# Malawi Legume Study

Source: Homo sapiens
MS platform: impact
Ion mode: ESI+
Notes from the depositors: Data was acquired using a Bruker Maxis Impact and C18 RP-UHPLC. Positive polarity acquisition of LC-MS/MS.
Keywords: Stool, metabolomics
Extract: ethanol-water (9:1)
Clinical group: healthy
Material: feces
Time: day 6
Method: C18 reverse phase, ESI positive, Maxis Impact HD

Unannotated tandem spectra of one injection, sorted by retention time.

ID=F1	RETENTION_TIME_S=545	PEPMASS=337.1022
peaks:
'337.103','100'
'335.186','8'
'320.142','5'
'253.038','6'
'186.873','6'
'169.027','6'
'168.081','6'
'139.989','6'
'138.908','9'
'127.113','5'
'97.106','8'

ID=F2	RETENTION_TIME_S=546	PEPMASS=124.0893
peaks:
'124.091','100'
'116.979','1'
'83.062','1'

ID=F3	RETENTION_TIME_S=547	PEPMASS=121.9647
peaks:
'121.968','100'
'81.077','42'

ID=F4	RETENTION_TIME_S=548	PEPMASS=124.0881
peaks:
'124.091','100'
'115.966','1'
'108.047','1'
'83.066','1'

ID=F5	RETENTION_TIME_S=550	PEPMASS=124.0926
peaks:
'124.091','100'
'116.975','1'
'115.969','2'
'107.067','1'
'98.070','1'
'83.064','5'

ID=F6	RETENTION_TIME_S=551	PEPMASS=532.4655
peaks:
'532.470','100'
'530.342','6'
'494.878','6'
'494.341','6'
'485.185','7'
'471.911','6'
'414.683','6'
'410.761','6'
'326.816','7'
'324.809','5'
'307.138','6'
'284.811','6'
'282.287','5'
'244.851','6'
'226.953','76'
'190.903','6'
'171.106','5'
'160.975','5'
'158.971','19'
'91.986','5'
'90.982','21'
'80.953','7'

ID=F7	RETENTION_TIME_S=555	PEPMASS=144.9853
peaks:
'144.986','25'
'131.969','11'
'123.968','6'
'122.973','4'
'121.970','100'

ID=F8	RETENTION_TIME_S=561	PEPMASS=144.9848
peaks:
'144.984','26'
'131.965','12'
'123.969','9'
'122.969','2'
'121.970','100'

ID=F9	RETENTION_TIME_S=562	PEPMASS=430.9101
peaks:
'429.374','9'
'429.321','6'
'429.274','15'
'385.200','7'
'371.170','9'
'294.930','4'
'282.982','6'
'250.888','4'
'226.952','100'
'226.907','4'
'201.131','7'
'199.995','6'
'190.901','6'
'182.896','8'
'181.117','6'
'165.094','9'
'158.968','13'
'150.099','5'
'149.104','8'
'109.104','4'
'95.096','6'
'90.982','37'

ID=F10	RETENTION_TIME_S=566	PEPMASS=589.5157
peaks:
'589.511','100'
'587.543','100'
'587.496','64'
'587.404','11'
'553.346','7'
'382.999','6'
'354.902','11'
'352.812','16'
'312.303','18'
'312.271','12'
'311.299','52'
'287.163','12'
'284.813','12'
'282.887','9'
'281.240','8'
'266.259','9'
'265.253','15'
'252.878','12'
'226.957','6'
'216.931','9'
'184.894','10'
'125.139','9'

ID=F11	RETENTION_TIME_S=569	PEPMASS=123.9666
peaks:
'123.967','94'
'116.974','29'
'106.041','35'
'83.066','100'

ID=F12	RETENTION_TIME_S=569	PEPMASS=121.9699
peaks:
'121.968','100'
'109.518','15'
'83.066','24'

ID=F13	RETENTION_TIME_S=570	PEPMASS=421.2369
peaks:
'421.235','100'
'419.272','9'
'419.237','8'
'381.013','10'
'380.948','6'
'379.057','6'
'361.158','8'
'352.794','10'
'321.151','24'
'296.102','6'
'282.817','6'
'254.979','10'
'221.051','6'
'216.923','9'
'200.909','5'
'146.984','19'
'120.966','6'
'90.979','13'
'80.945','5'

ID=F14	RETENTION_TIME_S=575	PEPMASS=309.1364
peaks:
'309.133','100'
'307.230','12'
'286.944','6'
'269.290','6'
'262.888','9'
'252.112','5'
'249.259','7'
'240.967','5'
'200.106','6'
'184.891','5'
'184.854','13'
'175.952','8'
'92.983','8'
'90.943','5'
'80.952','7'

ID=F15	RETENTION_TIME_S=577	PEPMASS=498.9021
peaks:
'484.497','6'
'454.989','9'
'430.896','8'
'414.944','7'
'373.197','6'
'362.931','13'
'328.998','6'
'295.903','7'
'295.108','6'
'230.985','7'
'226.953','100'
'226.916','14'
'200.960','8'
'195.973','6'
'192.906','7'
'184.890','13'
'173.157','7'
'159.973','6'
'158.966','48'
'132.986','6'
'101.074','8'
'90.981','19'

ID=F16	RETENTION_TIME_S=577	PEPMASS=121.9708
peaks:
'122.077','20'
'122.060','10'
'121.969','100'

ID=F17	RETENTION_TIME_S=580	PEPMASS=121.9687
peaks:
'121.969','100'
'103.960','6'

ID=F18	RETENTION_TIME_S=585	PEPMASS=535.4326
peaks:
'521.514','7'
'520.508','51'
'502.505','5'
'490.506','3'
'283.284','2'
'282.280','16'
'265.272','11'
'264.271','100'
'252.270','11'
'252.240','2'
'236.239','4'

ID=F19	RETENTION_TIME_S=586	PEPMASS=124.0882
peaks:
'124.091','100'
'108.058','1'
'84.062','1'

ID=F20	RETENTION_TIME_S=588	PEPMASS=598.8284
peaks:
'578.590','14'
'533.004','7'
'527.965','8'
'473.248','8'
'430.920','19'
'418.866','8'
'362.930','33'
'326.896','7'
'295.953','10'
'295.051','9'
'294.934','10'
'285.820','7'
'259.016','7'
'228.961','7'
'227.946','8'
'226.953','100'
'191.010','8'
'173.093','8'
'163.001','8'
'159.957','8'
'158.966','26'
'90.981','42'

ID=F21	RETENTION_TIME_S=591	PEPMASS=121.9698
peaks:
'122.101','7'
'121.970','100'
'121.102','9'
'121.078','7'
'120.975','5'

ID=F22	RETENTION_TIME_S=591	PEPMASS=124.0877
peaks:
'124.091','100'
'115.967','1'
'84.050','1'
'83.068','1'

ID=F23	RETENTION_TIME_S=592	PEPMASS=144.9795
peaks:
'131.966','12'
'131.946','3'
'123.970','4'
'121.970','100'

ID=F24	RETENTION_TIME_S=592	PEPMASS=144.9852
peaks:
'144.985','29'
'131.964','12'
'123.968','3'
'121.970','100'

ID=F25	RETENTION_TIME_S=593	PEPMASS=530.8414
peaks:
'478.722','2'
'477.579','3'
'471.330','4'
'461.978','2'
'396.169','2'
'393.141','3'
'391.951','2'
'375.888','3'
'362.926','10'
'352.833','2'
'326.883','3'
'321.698','2'
'230.993','2'
'228.957','2'
'226.953','100'
'226.891','2'
'200.951','4'
'196.955','2'
'191.027','3'
'158.967','31'
'105.997','3'
'90.982','23'

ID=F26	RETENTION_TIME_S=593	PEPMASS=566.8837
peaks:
'501.276','8'
'499.187','6'
'430.916','17'
'430.881','8'
'428.145','6'
'396.993','5'
'364.910','7'
'362.928','31'
'352.810','6'
'324.912','5'
'316.982','7'
'309.018','5'
'299.306','5'
'294.941','10'
'281.299','7'
'264.853','6'
'226.953','100'
'226.223','8'
'190.908','6'
'162.997','5'
'158.967','27'
'90.981','8'

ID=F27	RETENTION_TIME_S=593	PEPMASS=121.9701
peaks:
'122.099','36'
'122.018','9'
'121.970','100'
'121.094','13'

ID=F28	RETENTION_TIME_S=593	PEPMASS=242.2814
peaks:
'238.758','48'
'186.103','24'
'184.882','37'
'162.874','68'
'158.190','35'
'156.020','31'
'107.972','100'
'90.981','27'
'85.107','90'

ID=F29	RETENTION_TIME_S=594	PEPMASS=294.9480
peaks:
'293.053','4'
'233.111','4'
'228.960','3'
'227.960','5'
'226.954','66'
'226.915','5'
'179.072','7'
'176.980','4'
'158.966','83'
'140.075','4'
'123.037','5'
'91.975','4'
'90.982','100'

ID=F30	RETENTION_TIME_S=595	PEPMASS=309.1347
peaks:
'309.133','100'
'268.996','6'
'265.235','6'
'242.894','6'
'213.987','7'
'195.981','6'
'111.120','5'
'106.954','6'

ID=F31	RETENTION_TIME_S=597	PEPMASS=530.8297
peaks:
'528.262','3'
'527.358','2'
'462.852','3'
'460.974','3'
'415.860','3'
'398.051','3'
'394.982','2'
'363.004','4'
'362.916','2'
'327.218','3'
'323.201','3'
'316.662','3'
'296.946','2'
'295.003','2'
'294.949','3'
'270.988','3'
'227.953','10'
'226.954','100'
'192.960','2'
'192.902','3'
'158.966','23'
'90.981','28'

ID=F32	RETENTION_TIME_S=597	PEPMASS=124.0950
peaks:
'109.096','100'
'83.059','44'

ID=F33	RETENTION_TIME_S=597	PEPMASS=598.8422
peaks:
'597.300','8'
'596.411','11'
'579.543','7'
'430.921','17'
'362.927','38'
'362.831','8'
'339.290','7'
'314.292','8'
'314.256','14'
'294.938','19'
'258.168','6'
'256.966','9'
'252.965','7'
'239.128','6'
'227.963','7'
'227.030','9'
'226.953','100'
'203.063','12'
'199.120','7'
'159.970','9'
'158.967','45'
'90.981','23'

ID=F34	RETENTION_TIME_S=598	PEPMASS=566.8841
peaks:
'564.641','10'
'564.475','7'
'563.339','9'
'430.912','27'
'363.929','13'
'362.922','39'
'360.821','8'
'327.877','11'
'320.856','8'
'309.999','11'
'309.076','7'
'296.943','10'
'294.941','16'
'282.280','25'
'233.921','15'
'227.957','7'
'226.954','100'
'159.967','7'
'158.970','42'
'158.941','7'
'154.030','10'
'90.980','44'

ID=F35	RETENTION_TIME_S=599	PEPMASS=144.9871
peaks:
'144.984','14'
'131.966','12'
'123.969','4'
'121.970','100'

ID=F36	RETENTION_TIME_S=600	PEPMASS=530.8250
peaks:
'528.426','5'
'528.361','4'
'445.256','4'
'362.926','6'
'349.233','4'
'294.940','4'
'259.135','4'
'243.954','7'
'230.980','5'
'227.957','7'
'226.955','100'
'226.906','4'
'226.191','4'
'190.923','4'
'175.004','4'
'161.017','4'
'158.968','37'
'158.898','4'
'134.980','4'
'134.002','6'
'120.989','4'
'90.982','20'

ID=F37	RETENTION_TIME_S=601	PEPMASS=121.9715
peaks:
'122.100','31'
'122.077','5'
'121.970','100'

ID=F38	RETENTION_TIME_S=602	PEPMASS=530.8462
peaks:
'530.852','7'
'508.830','4'
'465.247','4'
'422.973','4'
'397.057','4'
'392.937','4'
'381.123','3'
'327.838','4'
'324.903','4'
'295.014','5'
'269.939','3'
'264.277','4'
'227.956','7'
'227.933','3'
'226.954','100'
'200.952','6'
'191.031','3'
'190.888','4'
'183.964','3'
'158.968','26'
'120.990','7'
'90.981','12'

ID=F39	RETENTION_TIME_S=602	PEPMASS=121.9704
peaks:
'121.970','100'
'119.973','13'

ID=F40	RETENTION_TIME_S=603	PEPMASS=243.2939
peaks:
'235.904','23'
'228.145','22'
'201.079','27'
'197.944','28'
'185.109','23'
'175.955','27'
'160.968','36'
'135.992','23'
'107.971','100'
'90.984','24'

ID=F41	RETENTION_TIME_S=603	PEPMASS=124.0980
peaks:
'105.959','33'
'85.084','48'
'83.067','100'
'82.942','31'

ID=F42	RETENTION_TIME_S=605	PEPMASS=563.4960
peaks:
'561.392','7'
'561.318','10'
'559.337','7'
'545.491','9'
'498.029','5'
'451.878','5'
'436.990','6'
'430.907','17'
'362.934','10'
'362.915','5'
'337.909','6'
'326.879','10'
'265.261','11'
'258.005','7'
'255.159','7'
'226.954','100'
'201.012','5'
'200.950','5'
'185.899','6'
'158.967','58'
'150.072','6'
'90.982','34'

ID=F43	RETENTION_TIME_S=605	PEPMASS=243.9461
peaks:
'242.286','100'
'177.015','5'
'135.991','11'
'125.982','16'
'107.970','33'
'87.982','7'
'85.096','7'

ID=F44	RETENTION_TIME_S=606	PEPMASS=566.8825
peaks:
'565.272','12'
'527.030','10'
'482.964','10'
'434.007','12'
'431.915','13'
'430.987','11'
'430.909','54'
'363.922','9'
'362.926','82'
'362.879','14'
'310.309','15'
'294.939','22'
'255.067','9'
'252.881','10'
'237.238','9'
'227.967','14'
'226.954','100'
'200.961','10'
'190.969','10'
'161.017','9'
'158.967','82'
'90.980','44'

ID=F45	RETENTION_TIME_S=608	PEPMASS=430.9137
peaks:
'429.321','4'
'429.284','3'
'428.303','3'
'362.921','3'
'244.966','2'
'228.995','2'
'226.953','100'
'226.904','5'
'226.873','2'
'158.968','30'
'90.982','28'

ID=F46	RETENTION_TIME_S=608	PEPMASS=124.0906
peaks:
'124.091','100'
'83.065','2'

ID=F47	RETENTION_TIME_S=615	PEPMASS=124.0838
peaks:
'98.008','100'
'84.967','76'
'83.061','88'

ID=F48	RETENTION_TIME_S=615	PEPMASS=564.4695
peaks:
'564.461','22'
'562.484','10'
'562.331','26'
'561.380','12'
'561.296','12'
'515.316','14'
'498.984','10'
'430.915','30'
'428.990','8'
'415.910','9'
'362.930','31'
'329.031','9'
'323.144','9'
'294.936','13'
'238.960','9'
'227.945','9'
'226.989','9'
'226.954','100'
'225.905','9'
'209.046','10'
'158.967','34'
'90.980','10'

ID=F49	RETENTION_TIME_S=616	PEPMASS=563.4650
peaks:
'563.465','100'
'561.612','9'
'561.516','19'
'561.363','16'
'561.315','30'
'560.510','12'
'543.550','14'
'515.332','10'
'497.097','8'
'430.900','12'
'429.005','10'
'365.193','10'
'362.925','24'
'358.985','9'
'294.940','10'
'282.281','11'
'260.912','9'
'226.954','81'
'158.964','16'
'158.868','9'
'130.970','7'
'90.982','30'

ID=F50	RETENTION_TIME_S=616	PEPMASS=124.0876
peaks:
'124.091','100'
'107.065','1'
'84.060','2'
'83.065','1'

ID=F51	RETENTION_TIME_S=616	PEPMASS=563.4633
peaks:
'563.465','100'
'561.514','8'
'561.403','14'
'561.323','68'
'561.240','12'
'560.516','43'
'560.390','11'
'559.875','13'
'496.264','7'
'494.999','8'
'430.904','7'
'428.999','9'
'424.970','7'
'397.312','10'
'362.925','34'
'310.311','12'
'307.159','7'
'294.935','7'
'243.936','9'
'226.953','50'
'158.968','25'
'90.982','7'

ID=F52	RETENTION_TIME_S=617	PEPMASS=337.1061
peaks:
'337.109','100'
'335.215','11'
'335.177','13'
'317.196','8'
'270.974','6'
'268.956','15'
'267.120','10'
'238.221','6'
'203.037','8'
'189.010','7'
'170.968','9'
'170.020','7'
'152.007','17'
'135.002','11'
'132.990','18'

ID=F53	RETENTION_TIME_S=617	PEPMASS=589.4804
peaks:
'589.478','100'
'587.548','60'
'587.503','41'
'587.444','5'
'531.403','4'
'490.371','4'
'486.059','4'
'456.906','4'
'455.979','4'
'452.824','5'
'396.985','6'
'318.956','5'
'315.201','5'
'304.034','4'
'226.954','11'
'221.117','4'
'216.928','7'
'201.047','5'
'158.100','5'
'120.994','6'
'111.083','6'
'90.982','4'

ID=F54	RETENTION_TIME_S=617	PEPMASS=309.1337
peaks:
'309.133','100'
'307.220','7'
'307.151','6'
'281.156','14'
'269.151','7'
'268.310','6'
'252.976','8'
'247.072','11'
'240.963','20'
'195.972','7'
'181.085','6'
'174.941','5'
'172.969','7'
'172.082','6'
'90.980','32'

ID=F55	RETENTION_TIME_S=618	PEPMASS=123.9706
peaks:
'123.969','100'
'83.063','15'

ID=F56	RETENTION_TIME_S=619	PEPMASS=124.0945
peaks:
'124.091','100'
'108.089','1'
'83.065','2'
'74.942','1'

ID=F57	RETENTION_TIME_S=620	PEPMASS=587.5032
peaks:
'587.508','100'
'585.480','4'
'583.884','6'
'577.516','6'
'569.507','4'
'561.007','4'
'518.981','5'
'421.005','5'
'418.990','6'
'392.925','5'
'386.972','6'
'356.886','5'
'351.112','5'
'305.244','9'
'257.105','4'
'226.958','8'
'223.978','4'
'216.925','13'
'158.966','6'
'90.980','4'

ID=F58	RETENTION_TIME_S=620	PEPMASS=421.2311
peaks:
'421.237','100'
'419.288','7'
'401.246','6'
'385.080','6'
'363.199','11'
'362.251','8'
'354.953','8'
'353.167','7'
'352.983','7'
'333.184','6'
'321.118','6'
'286.958','8'
'267.243','6'
'249.111','5'
'237.968','6'
'235.133','8'
'232.070','8'
'221.056','8'
'216.920','14'
'163.027','7'
'115.963','6'
'90.981','7'

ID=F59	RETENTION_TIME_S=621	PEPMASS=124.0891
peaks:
'124.091','100'
'83.065','3'

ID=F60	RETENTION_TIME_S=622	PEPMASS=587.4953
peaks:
'587.500','100'
'565.377','7'
'551.316','5'
'541.939','5'
'517.256','7'
'508.934','4'
'505.346','10'
'422.973','6'
'356.225','5'
'352.902','5'
'318.983','4'
'305.241','7'
'284.311','7'
'247.108','6'
'243.932','5'
'226.963','5'
'217.084','5'
'207.102','5'
'182.977','6'
'172.000','6'
'158.965','5'
